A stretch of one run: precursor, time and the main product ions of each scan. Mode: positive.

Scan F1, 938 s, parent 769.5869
|Mass|RelativeIntensity %|
|---:|---:|
|332.294|100|
|438.300|93|
|135.044|13|
|98.060|6|
|367.226|5|
|369.242|4|
|195.002|3|
|316.265|2|
|175.076|2|
|131.049|2|
|339.228|2|
|161.060|1|
|653.798|1|
|729.284|1|
|126.091|1|

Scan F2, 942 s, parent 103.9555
|Mass|RelativeIntensity %|
|---:|---:|
|62.929|100|
|60.081|70|
|58.065|31|

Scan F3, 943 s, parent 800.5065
|Mass|RelativeIntensity %|
|---:|---:|
|277.180|100|
|137.059|35|
|249.185|21|
|231.175|19|
|203.179|9|
|613.447|9|
|320.222|9|
|111.044|7|
|295.190|4|
|337.273|4|
|221.191|4|
|161.096|4|
|149.096|4|
|95.085|3|
|175.111|3|
|147.116|3|
|135.117|3|
|306.280|3|
|351.213|3|
|241.159|3|
|179.106|3|
|165.092|3|

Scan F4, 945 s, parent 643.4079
|Mass|RelativeIntensity %|
|---:|---:|
|312.121|100|
|354.276|43|
|643.407|37|
|297.097|9|
|298.105|8|
|324.120|7|
|309.095|3|
|368.294|3|
|81.070|2|
|312.163|2|
|133.101|2|
|89.059|2|
|128.987|2|
|79.054|2|
|95.086|2|
|270.730|2|
|91.054|2|
|191.882|2|
|331.834|2|

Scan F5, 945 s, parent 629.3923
|Mass|RelativeIntensity %|
|---:|---:|
|298.106|100|
|354.277|53|
|629.392|28|
|245.126|12|
|283.082|8|
|89.060|4|
|133.086|2|
|298.074|1|

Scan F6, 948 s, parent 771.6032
|Mass|RelativeIntensity %|
|---:|---:|
|441.319|100|
|332.294|99|
|333.298|81|
|440.315|76|
|135.044|38|
|98.060|10|
|369.241|9|
|318.279|8|
|370.245|7|
|136.047|7|
|161.059|7|
|319.282|6|
|372.260|5|
|371.258|4|
|441.390|3|
|441.248|3|
|175.075|2|
|325.826|2|
|441.371|2|
|341.246|2|
|282.738|2|
|253.795|2|

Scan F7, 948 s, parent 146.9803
|Mass|RelativeIntensity %|
|---:|---:|
|64.927|100|
|105.954|13|
|123.964|6|
|79.054|3|

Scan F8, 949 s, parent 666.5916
|Mass|RelativeIntensity %|
|---:|---:|
|333.298|100|
|334.302|84|
|332.295|53|
|335.305|29|
|98.060|13|
|99.063|4|
|95.085|3|
|81.070|3|
|149.132|2|
|525.449|2|
|121.101|2|
|109.101|1|
|83.085|1|
|97.101|1|
|241.180|1|
|124.076|1|
|167.143|1|
|79.054|1|

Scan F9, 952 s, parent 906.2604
|Mass|RelativeIntensity %|
|---:|---:|
|359.028|100|
|149.045|76|
|221.085|71|
|299.062|66|
|285.010|66|
|360.028|65|
|225.043|56|
|355.069|50|
|239.095|49|
|341.017|39|
|281.051|39|
|300.062|33|
|356.070|30|
|342.018|26|
|167.056|26|
|286.011|23|
|222.085|23|
|268.978|22|
|227.022|18|
|344.976|17|
|282.052|17|
|418.995|16|

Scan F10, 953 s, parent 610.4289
|Mass|RelativeIntensity %|
|---:|---:|
|276.126|100|
|98.061|78|
|282.282|77|
|310.313|75|
|277.129|68|
|205.051|64|
|335.316|57|
|334.312|43|
|206.055|36|
|299.307|27|
|327.341|25|
|281.298|24|
|333.301|22|
|99.064|17|
|278.131|16|
|309.329|15|
|165.055|13|
|332.299|13|
|231.066|12|
|302.143|12|
|511.366|10|
|303.145|9|

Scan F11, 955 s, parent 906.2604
|Mass|RelativeIntensity %|
|---:|---:|
|149.046|100|
|359.031|97|
|221.086|83|
|299.064|67|
|285.012|62|
|239.097|56|
|361.029|55|
|225.045|55|
|355.072|49|
|360.032|47|
|281.054|38|
|341.021|37|
|167.057|34|
|301.062|30|
|357.070|28|
|300.066|24|
|343.018|24|
|286.014|24|
|287.011|24|
|356.074|23|
|222.088|21|
|268.981|21|

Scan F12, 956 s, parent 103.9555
|Mass|RelativeIntensity %|
|---:|---:|
|62.929|100|
|60.081|76|
|58.065|26|
|82.961|5|

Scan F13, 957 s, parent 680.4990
|Mass|RelativeIntensity %|
|---:|---:|
|276.124|100|
|360.326|53|
|205.050|32|
|302.139|15|
|98.060|13|
|231.066|10|
|320.295|8|
|334.310|7|
|165.055|6|
|493.295|3|
|536.372|2|
|384.327|2|
|495.267|2|
|465.301|2|
|316.154|2|
|289.254|2|
|564.365|1|
|81.070|1|
|335.315|1|
|412.316|1|
|95.085|1|

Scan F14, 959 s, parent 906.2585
|Mass|RelativeIntensity %|
|---:|---:|
|359.028|100|
|299.062|69|
|221.085|62|
|285.010|62|
|149.045|60|
|355.070|52|
|341.018|50|
|239.095|47|
|225.043|46|
|281.052|32|
|167.055|22|
|344.976|21|
|268.978|17|
|418.994|17|
|227.023|14|
|324.986|10|
|443.170|10|
|400.985|10|
|415.036|6|
|429.087|6|
|342.998|6|
|283.030|5|

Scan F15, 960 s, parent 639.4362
|Mass|RelativeIntensity %|
|---:|---:|
|235.060|100|
|334.310|68|
|306.134|67|
|98.060|17|
|581.360|8|
|306.280|8|
|220.036|6|
|261.078|4|
|369.916|4|
|589.402|3|
|621.403|3|
|332.295|3|
|332.150|3|
|117.100|2|
|469.288|2|
|399.981|2|
|351.200|2|
|159.839|2|
|310.771|2|
|193.934|2|
|121.101|2|

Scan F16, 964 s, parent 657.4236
|Mass|RelativeIntensity %|
|---:|---:|
|298.105|100|
|382.308|42|
|657.423|24|
|283.082|2|
|312.121|1|
|259.142|1|
|544.343|1|
|299.110|1|
|368.292|1|

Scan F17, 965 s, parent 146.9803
|Mass|RelativeIntensity %|
|---:|---:|
|64.927|100|
|105.954|12|
|123.964|7|
|79.054|3|
|132.068|1|

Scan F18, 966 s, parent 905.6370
|Mass|RelativeIntensity %|
|---:|---:|
|464.315|100|
|465.318|91|
|359.029|57|
|299.063|36|
|285.011|33|
|149.045|30|
|239.096|29|
|221.086|26|
|355.071|26|
|225.044|21|
|341.019|19|
|167.056|13|
|281.053|12|
|341.306|12|
|344.978|10|
|227.023|10|
|281.175|9|
|418.995|8|
|305.981|5|
|384.207|5|
|287.706|4|
|139.956|4|

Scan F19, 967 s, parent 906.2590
|Mass|RelativeIntensity %|
|---:|---:|
|359.028|100|
|299.062|65|
|149.044|63|
|221.084|59|
|285.010|57|
|355.069|55|
|341.018|46|
|239.095|45|
|225.043|45|
|281.052|36|
|167.055|22|
|344.976|18|
|268.978|15|
|418.995|13|
|227.022|11|
|400.985|9|
|324.988|9|
|341.305|7|
|281.174|6|
|429.088|6|
|415.036|6|
|464.313|6|

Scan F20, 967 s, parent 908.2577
|Mass|RelativeIntensity %|
|---:|---:|
|554.225|100|
|553.222|60|
|359.029|51|
|149.045|49|
|221.085|41|
|299.063|40|
|285.011|32|
|225.043|31|
|361.027|30|
|239.096|29|
|355.070|25|
|341.019|23|
|360.030|19|
|357.068|17|
|356.070|16|
|281.053|15|
|167.055|15|
|301.061|14|
|300.064|14|
|343.016|14|
|286.011|12|
|226.045|9|

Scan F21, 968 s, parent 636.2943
|Mass|RelativeIntensity %|
|---:|---:|
|276.124|100|
|205.050|60|
|277.127|56|
|361.329|48|
|98.060|45|
|360.326|31|
|231.066|28|
|302.139|28|
|206.053|23|
|303.142|21|
|335.314|16|
|232.069|15|
|165.055|14|
|334.311|12|
|549.286|10|
|503.245|7|
|99.063|5|
|475.214|5|
|358.310|5|
|359.314|5|
|166.058|4|
|420.232|4|

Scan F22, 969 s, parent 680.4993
|Mass|RelativeIntensity %|
|---:|---:|
|276.123|100|
|360.325|46|
|205.049|34|
|98.060|24|
|302.139|17|
|231.065|11|
|334.309|8|
|358.310|7|
|165.055|4|
|536.370|3|
|384.325|3|
|465.298|2|
|564.366|2|
|241.085|1|
|412.321|1|
|289.252|1|
|495.263|1|

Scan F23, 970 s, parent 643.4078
|Mass|RelativeIntensity %|
|---:|---:|
|312.121|100|
|298.105|59|
|643.408|58|
|354.277|40|
|259.142|27|
|368.293|21|
|297.097|11|
|283.081|5|
|312.163|3|
|298.067|3|
|284.089|2|
|105.070|2|
|93.070|2|
|107.085|1|
|538.851|1|
|161.002|1|

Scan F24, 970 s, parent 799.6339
|Mass|RelativeIntensity %|
|---:|---:|
|346.310|100|
|454.331|43|
|184.073|39|
|86.096|8|
|135.044|7|
|358.307|6|
|185.077|4|
|660.415|4|
|346.262|4|
|284.125|4|
|125.135|3|

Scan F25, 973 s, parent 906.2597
|Mass|RelativeIntensity %|
|---:|---:|
|359.028|100|
|299.062|60|
|149.045|57|
|221.085|56|
|355.069|52|
|285.010|50|
|225.043|44|
|341.018|44|
|239.095|39|
|281.052|34|
|167.056|18|
|344.976|17|
|418.995|16|
|227.022|15|
|268.978|13|
|400.984|10|
|415.036|8|
|324.986|8|
|429.089|7|
|342.997|5|
|283.032|5|
|326.966|3|

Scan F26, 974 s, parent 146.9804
|Mass|RelativeIntensity %|
|---:|---:|
|64.927|100|
|105.954|13|
|123.964|6|
|79.054|4|
|132.068|1|
|95.049|1|

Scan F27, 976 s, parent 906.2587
|Mass|RelativeIntensity %|
|---:|---:|
|359.028|100|
|299.062|61|
|221.085|57|
|149.045|55|
|355.069|53|
|285.010|51|
|341.018|44|
|225.043|44|
|239.095|42|
|281.052|35|
|344.976|18|
|418.994|18|
|167.056|18|
|268.979|17|
|227.022|12|
|400.984|10|
|324.986|9|
|342.996|7|
|415.036|6|
|429.088|5|
|283.031|5|
|303.020|4|

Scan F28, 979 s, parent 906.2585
|Mass|RelativeIntensity %|
|---:|---:|
|359.029|100|
|299.063|63|
|221.085|63|
|149.045|54|
|355.070|52|
|285.011|52|
|225.043|42|
|341.019|39|
|239.096|35|
|281.053|32|
|167.055|25|
|344.978|17|
|268.979|17|
|418.995|16|
|400.987|12|
|227.022|11|
|324.988|8|
|429.090|7|
|415.039|7|
|355.019|6|
|342.999|5|
|209.013|4|

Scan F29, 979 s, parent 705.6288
|Mass|RelativeIntensity %|
|---:|---:|
|372.333|100|
|334.316|41|
|112.077|14|
|86.098|13|
|98.061|9|
|84.082|6|
|346.315|4|
|372.278|3|
|81.071|3|
|95.086|2|
|121.103|2|
|357.798|2|
|91.055|2|
|659.993|2|
|534.928|2|
|275.063|2|
|84.077|2|
|109.842|2|
|133.088|2|
|83.087|2|
|89.061|2|
|102.022|2|

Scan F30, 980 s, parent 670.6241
|Mass|RelativeIntensity %|
|---:|---:|
|335.314|100|
|334.310|86|
|336.322|53|
|337.328|40|
|98.060|33|
|99.063|5|
|140.107|3|
|154.122|3|
|361.329|2|
|360.326|2|
|95.085|2|
|81.070|2|
|168.138|1|
|109.101|1|

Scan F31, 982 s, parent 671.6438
|Mass|RelativeIntensity %|
|---:|---:|
|336.325|100|
|335.314|31|
|334.311|15|
|98.060|7|
|298.105|6|
|312.121|5|
|337.327|4|
|382.308|3|
|99.063|2|
|338.333|1|
|396.325|1|
|140.107|1|

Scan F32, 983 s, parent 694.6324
|Mass|RelativeIntensity %|
|---:|---:|
|334.311|100|
|335.315|90|
|336.320|51|
|360.327|33|
|98.060|27|
|361.330|14|
|362.335|8|
|99.063|3|
|95.085|3|
|154.123|2|
|81.070|2|
|334.357|2|
|168.139|2|
|196.169|2|
|334.277|2|
|109.101|1|
|335.275|1|
|182.155|1|
|140.106|1|
|121.101|1|
|114.091|1|
|210.186|1|

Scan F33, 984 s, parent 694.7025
|Mass|RelativeIntensity %|
|---:|---:|
|334.310|100|
|335.314|87|
|361.329|19|
|360.326|17|
|98.060|17|
|99.063|2|
|140.107|1|
|168.138|1|

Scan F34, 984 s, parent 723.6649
|Mass|RelativeIntensity %|
|---:|---:|
|362.346|100|
|361.336|65|
|98.062|29|
|360.333|21|
|363.347|14|
|99.064|8|
|95.086|6|
|364.351|5|
|315.753|3|
|203.054|3|
|135.960|3|

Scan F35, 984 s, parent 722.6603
|Mass|RelativeIntensity %|
|---:|---:|
|361.336|100|
|360.333|74|
|362.340|45|
|98.062|38|
|363.347|25|
|99.065|12|
|154.125|9|
|330.864|6|

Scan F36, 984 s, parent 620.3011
|Mass|RelativeIntensity %|
|---:|---:|
|459.217|100|
|561.285|88|
|519.239|59|
|620.298|18|
|588.272|16|
|560.276|12|
|460.225|11|
|605.275|10|
|461.233|10|
|487.217|8|
|533.256|6|
|545.253|6|
|473.231|4|
|501.228|3|
|488.253|3|
|492.250|3|
|491.243|3|
|577.277|2|
|590.250|2|
|433.236|2|
|505.228|2|
|547.266|2|

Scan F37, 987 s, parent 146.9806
|Mass|RelativeIntensity %|
|---:|---:|
|64.927|100|
|105.954|13|
|123.964|7|
|79.054|3|
|132.068|1|
|95.049|1|
|106.065|1|

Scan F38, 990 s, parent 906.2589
|Mass|RelativeIntensity %|
|---:|---:|
|359.028|100|
|299.062|66|
|221.085|61|
|149.045|60|
|285.010|58|
|355.069|55|
|225.043|46|
|341.018|45|
|239.095|42|
|281.051|36|
|344.976|23|
|167.055|22|
|418.995|17|
|268.978|15|
|227.022|14|
|400.985|11|
|324.986|11|
|415.035|9|
|342.996|6|
|429.087|6|
|326.967|4|
|283.032|4|

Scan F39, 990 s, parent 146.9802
|Mass|RelativeIntensity %|
|---:|---:|
|64.927|100|
|105.954|13|
|123.964|6|
|79.054|4|
|132.068|1|
|106.065|1|

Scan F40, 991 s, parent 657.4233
|Mass|RelativeIntensity %|
|---:|---:|
|298.106|100|
|382.309|38|
|657.424|25|
|245.127|25|
|283.082|7|
|152.070|4|
|98.060|4|
|89.059|3|
|166.087|3|
|636.820|3|
|147.116|3|
|360.325|3|
|276.004|3|
|417.497|3|
|93.060|3|
|585.449|2|
|267.203|2|
|119.085|2|

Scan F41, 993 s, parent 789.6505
|Mass|RelativeIntensity %|
|---:|---:|
|334.311|100|
|561.284|17|
|430.383|14|
|621.308|11|
|613.884|7|
|456.346|7|
|291.938|6|
|210.104|5|
|103.960|4|
|94.047|3|

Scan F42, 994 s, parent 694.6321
|Mass|RelativeIntensity %|
|---:|---:|
|361.329|100|
|362.332|86|
|336.316|81|
|335.313|79|
|360.325|35|
|334.310|33|
|363.335|31|
|337.319|26|
|98.060|7|
|336.272|5|
|335.269|5|
|95.085|4|
|362.726|3|
|118.839|3|

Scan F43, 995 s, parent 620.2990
|Mass|RelativeIntensity %|
|---:|---:|
|459.219|100|
|561.287|81|
|519.241|63|
|620.301|20|
|588.274|15|
|460.227|11|
|560.279|10|
|605.277|9|
|461.234|9|
|487.218|8|
|545.257|7|
|533.260|5|
|501.230|4|
|473.235|4|
|577.279|3|
|488.255|3|
|491.245|3|
|492.254|3|
|515.248|2|
|590.255|2|
|433.240|2|
|547.268|2|

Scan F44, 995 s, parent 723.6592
|Mass|RelativeIntensity %|
|---:|---:|
|362.341|100|
|363.344|72|
|361.338|61|
|360.335|20|
|364.347|16|
|149.001|12|
|217.972|5|
|141.857|4|
|329.232|4|

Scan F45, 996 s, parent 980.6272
|Mass|RelativeIntensity %|
|---:|---:|
|562.289|100|
|622.310|94|
|561.286|71|
|621.307|61|
|461.232|9|
|460.225|6|
|462.237|5|
|534.260|4|
|594.299|4|
|533.257|4|
|576.268|4|
|434.243|3|
|593.298|2|
|575.268|2|
|433.242|2|
|547.270|2|
|473.233|2|
|548.273|2|
|446.210|2|
|474.236|2|
|487.246|1|
|488.252|1|

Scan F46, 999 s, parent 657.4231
|Mass|RelativeIntensity %|
|---:|---:|
|298.105|100|
|382.308|34|
|657.421|25|
|283.082|11|
|152.071|4|
|339.131|2|
|166.086|1|
|316.116|1|

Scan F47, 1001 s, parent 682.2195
|Mass|RelativeIntensity %|
|---:|---:|
|521.135|100|
|622.199|74|
|494.152|63|
|520.132|20|
|522.145|10|
|276.124|9|
|594.203|9|
|682.213|8|
|362.340|6|
|650.196|5|
|334.308|5|
|623.203|4|
|607.170|4|
|454.787|4|
|535.154|4|
|102.017|4|
|82.029|3|
|157.081|3|
|633.276|3|
|138.948|3|

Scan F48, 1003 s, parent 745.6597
|Mass|RelativeIntensity %|
|---:|---:|
|360.332|100|
|386.349|34|
|602.532|16|
|95.087|16|
|98.061|9|
|109.103|9|
|121.103|8|
|97.102|6|
|93.070|6|
|155.012|6|
|135.118|6|
|123.118|5|
|83.087|4|
|265.254|4|
|91.055|3|
|269.223|3|
|183.044|3|
|107.086|3|
|704.479|3|
|105.002|3|
|273.046|2|
|149.134|2|

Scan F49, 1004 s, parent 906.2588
|Mass|RelativeIntensity %|
|---:|---:|
|359.028|100|
|221.084|62|
|299.062|59|
|149.044|56|
|355.070|51|
|285.010|49|
|341.018|45|
|239.095|44|
|225.043|38|
|281.051|35|
|418.996|20|
|167.055|20|
|268.978|18|
|344.976|18|
|227.022|14|
|400.984|9|
|324.988|9|
|342.998|8|
|429.091|7|
|415.037|7|
|303.019|4|
|229.002|3|

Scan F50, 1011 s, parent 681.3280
|Mass|RelativeIntensity %|
|---:|---:|
|593.276|100|
|549.286|35|
|503.244|33|
|575.266|12|
|334.310|12|
|635.287|10|
|348.326|8|
|607.288|7|
|496.268|7|
|495.263|3|
|552.329|3|
|362.342|2|
|576.280|2|
|565.269|2|
|491.203|2|
|440.202|2|
|501.230|2|
|208.095|2|

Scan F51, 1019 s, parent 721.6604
|Mass|RelativeIntensity %|
|---:|---:|
|375.352|100|
|348.332|93|
|374.348|88|
|349.335|85|
|86.098|6|
|374.292|4|
|348.281|4|
|375.294|4|
|112.077|3|
|375.269|3|
|348.258|3|
|349.260|2|
|374.267|2|
|95.087|2|
|95.050|1|
|109.102|1|

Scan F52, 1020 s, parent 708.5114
|Mass|RelativeIntensity %|
|---:|---:|
|495.274|100|
|551.338|38|
|439.211|26|
|360.332|10|
|361.335|10|
|607.400|6|
|383.148|5|
|348.332|5|
|349.335|5|
|375.352|4|
|335.319|4|
|334.315|4|
|374.348|3|
|495.190|3|
|495.148|3|
|89.061|2|
|133.087|1|
|98.061|1|
|327.085|1|
|496.279|1|
|497.275|1|

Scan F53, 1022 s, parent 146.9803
|Mass|RelativeIntensity %|
|---:|---:|
|64.927|100|
|105.954|13|
|123.964|6|
|79.054|4|
|106.065|1|
|132.068|1|
|95.049|1|

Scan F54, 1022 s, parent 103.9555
|Mass|RelativeIntensity %|
|---:|---:|
|60.081|100|
|62.929|41|
|58.065|15|

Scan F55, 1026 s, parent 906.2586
|Mass|RelativeIntensity %|
|---:|---:|
|359.028|100|
|149.045|84|
|221.084|75|
|299.062|71|
|360.028|61|
|225.043|59|
|285.010|58|
|355.070|54|
|239.095|51|
|341.018|48|
|356.071|39|
|281.052|36|
|167.055|31|
|300.063|30|
|342.019|29|
|222.086|25|
|286.010|25|
|282.052|20|
|240.095|19|
|268.978|19|
|344.977|18|
|418.995|16|

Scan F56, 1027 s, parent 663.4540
|Mass|RelativeIntensity %|
|---:|---:|
|495.267|100|
|439.204|51|
|383.142|15|
|551.329|12|
|166.086|11|
|327.079|3|
|98.060|2|
|495.177|1|
|165.055|1|
|495.198|1|
|381.307|1|

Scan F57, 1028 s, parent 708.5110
|Mass|RelativeIntensity %|
|---:|---:|
|495.274|100|
|551.338|40|
|439.211|25|
|607.401|6|
|383.148|5|
|495.189|3|
|495.148|2|
|89.061|1|

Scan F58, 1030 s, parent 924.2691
|Mass|RelativeIntensity %|
|---:|---:|
|285.011|100|
|355.071|99|
|359.029|79|
|299.062|58|
|341.019|42|
|281.052|31|
|149.045|31|
|268.980|26|
|225.043|24|
|223.064|20|
|344.975|9|
|167.055|8|
|324.989|8|
|303.020|7|
|227.023|7|
|283.031|7|
|359.073|6|
|221.086|6|
|333.346|4|
|196.200|4|
|114.073|4|
|129.005|3|

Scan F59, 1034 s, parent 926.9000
|Mass|RelativeIntensity %|
|---:|---:|
|362.341|100|
|282.280|73|
|310.311|70|
|281.296|19|
|299.306|18|
|327.337|18|
|309.327|17|
|98.060|7|
|154.123|1|
|565.565|1|

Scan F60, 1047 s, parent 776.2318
|Mass|RelativeIntensity %|
|---:|---:|
|285.010|100|
|355.070|88|
|299.062|83|
|357.068|81|
|359.029|76|
|361.026|58|
|356.071|50|
|223.064|48|
|149.045|48|
|287.008|44|
|301.060|40|
|91.057|40|
|300.062|36|
|281.052|36|
|286.010|35|
|268.979|34|
|360.029|33|
|225.043|32|
|341.019|31|
|343.015|30|
|389.362|26|
|167.055|19|

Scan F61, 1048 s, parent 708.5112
|Mass|RelativeIntensity %|
|---:|---:|
|495.274|100|
|551.338|37|
|439.211|26|
|607.402|7|
|383.148|4|
|495.190|3|
|89.061|3|
|495.147|2|
|496.275|1|

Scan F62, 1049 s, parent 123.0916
|Mass|RelativeIntensity %|
|---:|---:|
|123.092|100|
|82.066|31|
|80.058|7|
|79.055|5|
|67.042|5|
|55.055|4|
|108.077|3|
|67.054|2|
|81.070|2|
|80.050|2|
|65.039|2|
|108.069|2|
|53.039|1|
|107.069|1|
|54.042|1|
|96.082|1|
|95.049|1|
|55.057|1|
|78.043|1|

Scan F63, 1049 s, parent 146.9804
|Mass|RelativeIntensity %|
|---:|---:|
|64.927|100|
|105.954|13|
|123.964|7|
|79.054|3|

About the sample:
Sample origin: Piper
MS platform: Orbitrap ID-X
Preparation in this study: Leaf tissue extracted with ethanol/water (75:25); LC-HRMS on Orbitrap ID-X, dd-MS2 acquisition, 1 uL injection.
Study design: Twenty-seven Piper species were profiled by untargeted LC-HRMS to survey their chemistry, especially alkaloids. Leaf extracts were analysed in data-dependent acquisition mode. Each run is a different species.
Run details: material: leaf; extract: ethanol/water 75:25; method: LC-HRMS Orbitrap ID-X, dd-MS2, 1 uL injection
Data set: Piper Plants LC-HRMS Screening
